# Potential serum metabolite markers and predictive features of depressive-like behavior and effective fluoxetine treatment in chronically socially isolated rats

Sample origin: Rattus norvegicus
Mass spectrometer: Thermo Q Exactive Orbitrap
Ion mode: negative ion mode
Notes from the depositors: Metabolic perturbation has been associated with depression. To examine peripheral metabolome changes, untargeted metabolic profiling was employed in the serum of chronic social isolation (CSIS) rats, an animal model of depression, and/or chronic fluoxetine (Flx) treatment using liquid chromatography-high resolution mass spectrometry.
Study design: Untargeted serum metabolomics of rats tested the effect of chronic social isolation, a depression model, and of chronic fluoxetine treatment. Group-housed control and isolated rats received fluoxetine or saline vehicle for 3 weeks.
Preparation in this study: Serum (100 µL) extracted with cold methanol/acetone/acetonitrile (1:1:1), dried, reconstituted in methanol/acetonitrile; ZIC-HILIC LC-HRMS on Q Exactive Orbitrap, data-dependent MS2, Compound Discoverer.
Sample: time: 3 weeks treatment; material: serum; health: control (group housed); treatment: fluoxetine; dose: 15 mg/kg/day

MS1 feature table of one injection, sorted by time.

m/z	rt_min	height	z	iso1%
220.047	4.16	1.5e5	-	-
214.881	4.16	8.8e4	-	-
89.003	4.16	7.1e4	-	-
240.902	4.16	7.1e4	-	-
248.922	4.16	5.5e4	-	-
181.996	4.16	3.2e4	-	-
216.877	4.16	2.6e4	-	-
694.349	4.16	2.3e4	-	-
124.892	4.16	1.4e4	-	-
622.272	4.16	1.2e4	-	-
739.294	4.16	1.1e4	-	-
222.830	4.16	9.2e3	-	-
283.082	4.21	2.9e5	-	-
498.320	4.21	1.5e5	1	27
498.339	4.21	6.2e4	-	-
187.862	4.21	3.7e4	-	-
241.977	4.21	3.6e4	-	-
189.859	4.21	3.3e4	-	-
141.869	4.21	2.6e4	-	-
172.062	4.21	2.6e4	-	-
375.087	4.21	1.6e4	-	-
497.993	4.21	1.2e4	-	-
135.046	4.27	2.1e5	-	-
179.036	4.27	1.9e5	1	10
124.575	4.27	7.1e4	-	-
758.289	4.27	5.6e4	1	40
609.365	4.27	3.1e4	-	-
194.997	4.27	2.7e4	-	-
161.027	4.27	2.4e4	-	-
244.051	4.27	2.4e4	-	-
124.826	4.27	2.0e4	-	-
598.214	4.27	2.0e4	-	-
125.874	4.27	1.4e4	-	-
531.299	4.27	1.3e4	-	-
267.095	4.27	1.2e4	-	-
172.041	4.27	1.0e4	-	-
89.009	4.27	9.5e3	-	-
112.987	4.32	5.2e5	-	-
86.000	4.32	2.2e5	-	-
142.052	4.32	1.2e5	-	-
185.023	4.32	1.1e5	-	-
245.047	4.32	8.5e4	-	-
151.008	4.32	5.8e4	-	-
93.010	4.32	3.0e4	-	-
198.041	4.32	2.9e4	-	-
173.987	4.32	1.5e4	-	-
119.026	4.32	1.3e4	-	-
124.042	4.32	1.3e4	-	-
100.041	4.32	1.2e4	-	-
158.047	4.32	1.2e4	-	-
109.042	4.32	1.1e4	-	-
127.872	4.32	9.3e3	-	-
195.811	4.38	1.3e5	-	-
484.274	4.38	7.2e4	1	28
303.072	4.38	6.2e4	-	-
166.052	4.38	5.0e4	-	-
145.078	4.38	4.1e4	-	-
566.277	4.38	3.4e4	-	-
273.042	4.38	2.7e4	-	-
201.803	4.38	2.7e4	-	-
218.997	4.38	2.1e4	-	-
135.031	4.38	1.7e4	-	-
674.322	4.38	1.7e4	-	-
122.900	4.38	9.2e3	-	-
130.088	4.38	8.7e3	-	-
826.369	4.43	1.3e5	1	54
239.997	4.43	9.2e4	1	14
155.003	4.43	6.7e4	-	-
140.011	4.43	6.6e4	-	-
716.278	4.43	5.6e4	1	33
231.099	4.43	5.2e4	-	-
507.151	4.43	4.7e4	-	-
183.017	4.43	2.7e4	-	-
377.145	4.43	2.7e4	-	-
215.043	4.43	2.6e4	-	-
391.225	4.43	2.4e4	-	-
155.953	4.43	9.2e3	-	-
390.068	4.49	4.5e5	1	15
151.041	4.49	1.3e5	-	-
225.985	4.49	9.7e4	-	-
227.998	4.49	9.4e4	-	-
655.152	4.49	9.3e4	-	-
335.135	4.49	8.3e4	-	-
297.119	4.49	7.6e4	-	-
303.018	4.49	5.9e4	-	-
733.282	4.49	5.5e4	-	-
503.104	4.49	5.4e4	-	-
246.008	4.49	3.7e4	-	-
447.115	4.49	3.7e4	-	-
488.977	4.49	3.4e4	-	-
425.090	4.49	3.4e4	-	-
245.114	4.49	3.1e4	-	-
287.090	4.49	2.6e4	-	-
405.213	4.49	2.1e4	-	-
195.034	4.49	2.0e4	-	-
270.109	4.49	1.7e4	-	-
144.961	4.49	1.5e4	-	-
111.021	4.49	9.5e3	-	-
711.300	4.54	5.5e5	1	38
86.000	4.54	2.2e5	-	-
